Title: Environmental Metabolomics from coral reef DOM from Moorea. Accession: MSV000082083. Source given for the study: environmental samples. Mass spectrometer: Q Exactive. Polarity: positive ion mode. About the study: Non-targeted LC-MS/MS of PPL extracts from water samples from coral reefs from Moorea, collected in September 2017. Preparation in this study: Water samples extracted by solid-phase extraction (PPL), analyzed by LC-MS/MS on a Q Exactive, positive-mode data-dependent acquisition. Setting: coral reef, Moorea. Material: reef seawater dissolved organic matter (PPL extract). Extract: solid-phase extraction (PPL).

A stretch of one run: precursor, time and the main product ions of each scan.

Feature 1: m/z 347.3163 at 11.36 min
85.1015 16
89.0599 100
97.1014 3
107.0705 5
133.0861 22
151.0968 36
297.2584 3

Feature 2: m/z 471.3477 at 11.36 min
83.0858 6
95.0856 11
109.1016 4
135.1168 3
139.0758 4
149.1325 3
195.1379 4
311.2011 11
367.2634 71
402.0560 3
453.3371 100
458.0594 3

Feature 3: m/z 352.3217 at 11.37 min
83.0857 4
95.0857 3
109.1013 2
142.1593 100
156.1751 25

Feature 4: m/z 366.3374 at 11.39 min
81.0702 5
83.0858 4
89.0600 5
93.0703 2
95.0858 5
97.1013 2
109.1014 4
133.0867 3
142.1594 13
156.1750 37
195.1230 3
208.1702 3
317.2842 4
325.2562 6
334.3108 100
366.3351 13

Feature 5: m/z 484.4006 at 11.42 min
81.0702 25
83.0857 19
95.0856 32
97.1012 19
107.0858 9
109.1014 63
111.1171 8
119.0859 11
121.1018 8
123.1170 10
133.1018 10
135.1172 9
137.0961 11
147.1172 8
151.1119 8
155.1071 36
161.1330 9
172.1334 100
173.1174 75
175.1484 7
200.1648 8
245.2267 17
257.2113 7
263.2372 21
280.2631 13
281.2481 10
298.2744 26
299.2586 21

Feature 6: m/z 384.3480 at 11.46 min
81.0702 17
83.0857 24
85.1014 8
93.0701 7
95.0856 20
97.0651 6
97.1013 28
100.0758 8
107.0858 6
109.1014 14
111.0806 7
111.1171 13
114.0916 20
121.1016 13
123.1168 10
125.1329 5
128.1071 5
135.1168 15
137.1325 4
139.1123 5
142.1225 5
149.1327 9
156.1387 5
163.1488 7
240.2329 7
303.3047 19
321.3157 28
338.3420 100

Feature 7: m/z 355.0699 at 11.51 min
91.0575 78
93.0367 2
103.0754 6
114.0736 8
268.9781 15
285.0097 100
285.7252 2
303.0200 10
355.0705 71

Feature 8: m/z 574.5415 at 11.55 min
89.0598 2
255.2321 31
269.2478 11
283.2632 100

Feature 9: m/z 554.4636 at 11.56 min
83.0859 5
85.1014 16
87.0443 3
89.0599 100
97.1013 6
111.1169 3
117.0910 6
133.0861 61
177.1124 19
239.1492 3
283.1765 4
299.2937 7
327.2022 13
343.3227 4
537.4371 18

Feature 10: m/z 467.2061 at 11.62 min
109.1015 2
195.1386 1
198.9651 36
224.9441 1
242.9550 14
311.0899 20
325.2165 2
355.0806 33
381.2795 15
385.1812 3
467.2061 100

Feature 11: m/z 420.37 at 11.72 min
142.1593 24
143.1070 95
420.3640 100

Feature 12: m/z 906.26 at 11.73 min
91.0575 70
114.0738 4
149.0452 26
167.0558 45
221.0848 31
225.0435 47
227.0221 10
239.0954 67
266.9988 2
268.9782 9
281.0508 12
283.0305 10
285.0099 50
295.1037 6
299.0617 80
303.0204 6
324.9861 5
341.0190 10
342.9973 7
344.9775 12
355.0706 81
359.0293 100
373.0819 7
400.9861 4
415.0380 8
418.9965 14
429.0892 56
447.3472 4

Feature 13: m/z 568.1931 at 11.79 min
89.9997 3
90.9768 3
91.0575 34
104.1304 3
107.1279 3
149.0452 6
167.0561 16
189.2297 3
198.9147 3
223.0647 31
225.0440 18
237.0797 81
268.9792 4
281.0516 13
282.2809 3
283.0305 4
285.0100 32
297.0840 4
299.0617 100
299.0952 4
337.1855 4
344.9772 6
355.0703 78
359.0290 17
371.1024 13
373.0782 4
518.7477 4

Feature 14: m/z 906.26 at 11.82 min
91.0575 74
114.0734 7
149.0453 26
167.0558 52
221.0847 32
225.0434 54
227.0226 9
239.0954 75
266.9991 4
268.9788 8
281.0504 11
283.0307 6
285.0099 48
295.1037 6
299.0618 86
303.0203 3
324.9871 7
341.0176 12
342.9976 11
344.9774 17
355.0706 92
359.0293 100
373.0808 7
400.9872 3
415.0374 10
418.9964 12
429.0895 65
447.3451 4

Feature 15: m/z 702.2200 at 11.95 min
91.0574 68
114.0735 6
149.0450 14
167.0556 27
223.0640 44
225.0432 38
227.0224 6
239.0952 4
266.9985 4
268.9784 11
281.0508 10
283.0304 6
285.0097 78
297.0824 9
299.0616 72
303.0201 5
324.9865 5
341.0179 8
342.9976 6
344.9768 2
355.0704 100
359.0289 69
371.1017 25
373.0810 8
429.0890 29
445.1201 6
447.3473 3

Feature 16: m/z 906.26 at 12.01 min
91.0575 71
114.0737 8
149.0452 28
167.0558 45
221.0849 32
225.0435 50
227.0231 8
239.0955 70
268.9786 7
281.0510 10
283.0307 7
285.0099 51
295.1033 7
299.0619 80
303.0203 3
313.1133 2
324.9868 6
341.0185 11
342.9976 8
344.9771 12
355.0708 90
359.0293 100
373.0817 7
400.9859 3
415.0371 8
418.9956 13
429.0895 60
447.3485 4

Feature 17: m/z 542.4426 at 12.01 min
87.0443 76
89.0600 24
105.0698 4
107.0863 3
109.0650 23
111.1171 9
121.0649 5
131.0706 18
133.0655 4
133.0858 4
135.0807 57
147.1176 3
149.0965 10
159.0811 12
161.0965 5
161.1324 3
177.0917 15
179.1071 23
197.1177 100
199.1690 15
221.1182 8
245.1911 9
261.1855 3
261.2218 21
265.1445 22
271.1544 19
289.2170 25
447.3466 9

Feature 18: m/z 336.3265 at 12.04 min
81.0702 74
83.0857 56
90.9767 60
93.0701 22
95.0857 100
97.0649 12
97.1014 42
100.0759 15
105.0702 13
107.0858 22
109.1014 65
111.1171 18
114.0916 16
119.0859 16
121.1015 34
123.1169 36
133.1014 24
135.1168 28
137.1328 16
147.1171 21
149.1330 13
158.9640 38
161.1330 16
175.1487 15
226.9522 25
301.2891 45
319.3002 86
336.3276 23

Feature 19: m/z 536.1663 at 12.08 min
91.0575 11
149.0452 15
167.0558 27
221.0847 3
223.0642 4
225.0434 5
239.0953 8
281.0510 14
283.0307 6
299.0619 100
344.9772 15
359.0291 9
415.0374 13
503.1076 5

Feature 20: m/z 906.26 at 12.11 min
91.0575 70
114.0734 5
149.0451 29
167.0558 46
221.0849 28
225.0435 51
227.0228 8
239.0955 70
268.9791 7
281.0511 12
283.0305 7
285.0099 48
295.1028 6
299.0619 82
303.0204 3
313.1133 2
324.9867 6
341.0185 10
342.9975 8
344.9775 13
355.0708 83
359.0294 100
373.0814 7
400.9872 2
415.0380 8
418.9960 11
429.0896 56
447.3470 4

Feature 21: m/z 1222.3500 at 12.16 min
91.0575 100
149.0452 22
167.0557 48
221.0847 5
225.0431 31
239.0963 17
268.9782 11
281.0510 15
285.0096 86
286.0112 26
287.0075 13
299.0623 80
300.0628 25
301.0609 17
341.0173 4
344.9782 4
355.0709 86
356.0716 30
357.0693 22
359.0301 75
360.0284 24
361.0270 25
371.1019 16
373.0810 7
415.0352 4
429.0889 25
430.0919 13
431.0873 14

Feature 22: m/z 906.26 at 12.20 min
91.0575 79
114.0735 7
149.0451 33
167.0558 53
221.0848 27
225.0434 52
226.9515 4
227.0226 10
239.0954 67
268.9789 6
281.0513 10
283.0305 6
285.0099 52
295.1028 5
299.0618 79
303.0202 3
324.9846 6
341.0186 10
342.9980 8
344.9772 14
355.0707 73
359.0293 100
373.0833 5
400.9866 3
415.0373 8
418.9962 11
429.0893 56
447.3462 3

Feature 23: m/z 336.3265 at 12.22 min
79.0546 13
81.0702 96
83.0858 61
90.9768 60
93.0700 24
95.0857 100
97.1014 53
100.0758 19
105.0702 16
107.0857 27
109.1014 60
111.1170 23
114.0917 15
119.0856 17
121.1013 35
123.1170 35
133.1013 28
135.1169 30
137.1327 14
147.1173 25
149.1327 19
158.9647 33
161.1326 20
175.1485 13
226.9525 22
301.2890 47
319.2999 70
336.3273 27

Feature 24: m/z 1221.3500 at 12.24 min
91.0576 76
114.0739 9
149.0453 13
167.0559 29
221.0849 3
223.0641 11
225.0437 25
239.0960 16
268.9791 10
281.0515 12
283.0310 4
285.0099 60
286.0119 17
299.0617 75
300.0631 26
341.0191 10
342.9975 4
355.0707 100
356.0724 43
359.0296 63
360.0306 30
371.1013 16
372.1031 11
373.0814 11
415.0381 4
429.0896 25
430.0910 20
447.3484 5

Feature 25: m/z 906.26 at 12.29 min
91.0575 61
114.0736 6
149.0452 24
167.0558 44
221.0848 29
225.0435 49
226.9521 2
227.0224 8
239.0954 68
268.9787 7
281.0510 11
283.0306 6
285.0099 44
295.1035 5
299.0618 85
303.0192 4
324.9865 5
341.0182 10
342.9977 8
344.9771 10
355.0706 79
359.0293 100
373.0816 7
400.9846 3
415.0378 10
418.9961 10
429.0895 58
447.3475 4

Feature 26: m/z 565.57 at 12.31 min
281.2953 29
282.2793 100
299.3058 22
309.3265 29
310.3106 100
327.3369 19
565.5651 15

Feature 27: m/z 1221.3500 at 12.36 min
91.0575 88
114.0737 10
149.0451 12
167.0558 38
168.0552 4
223.0646 9
225.0435 26
239.0953 20
268.9790 11
281.0509 13
283.0302 9
285.0098 79
285.0394 4
286.0100 24
299.0620 88
300.0622 28
324.9878 4
341.0197 9
342.9989 9
355.0705 100
356.0721 37
359.0294 85
360.0297 30
371.1024 20
373.0817 8
415.0372 5
429.0907 32
430.0901 16

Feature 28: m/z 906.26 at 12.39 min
91.0576 69
114.0736 5
149.0451 26
167.0558 45
221.0849 25
225.0435 47
226.9523 3
227.0224 9
239.0954 71
268.9784 6
281.0509 10
283.0301 6
285.0099 49
295.1043 7
299.0619 77
303.0192 4
324.9858 5
341.0186 11
342.9977 9
344.9766 11
355.0707 87
359.0293 100
373.0812 6
400.9854 3
415.0369 7
418.9963 12
429.0895 59
447.3477 4

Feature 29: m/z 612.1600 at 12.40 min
91.0575 13
223.0643 29
225.0434 30
227.0234 5
281.0515 12
283.0302 5
285.0100 18
297.0827 12
299.0618 100
355.0708 52
357.0689 6
371.1025 4

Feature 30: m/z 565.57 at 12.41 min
281.2954 29
282.2794 100
299.3056 20
309.3264 29
310.3106 98
327.3373 17
565.5669 13
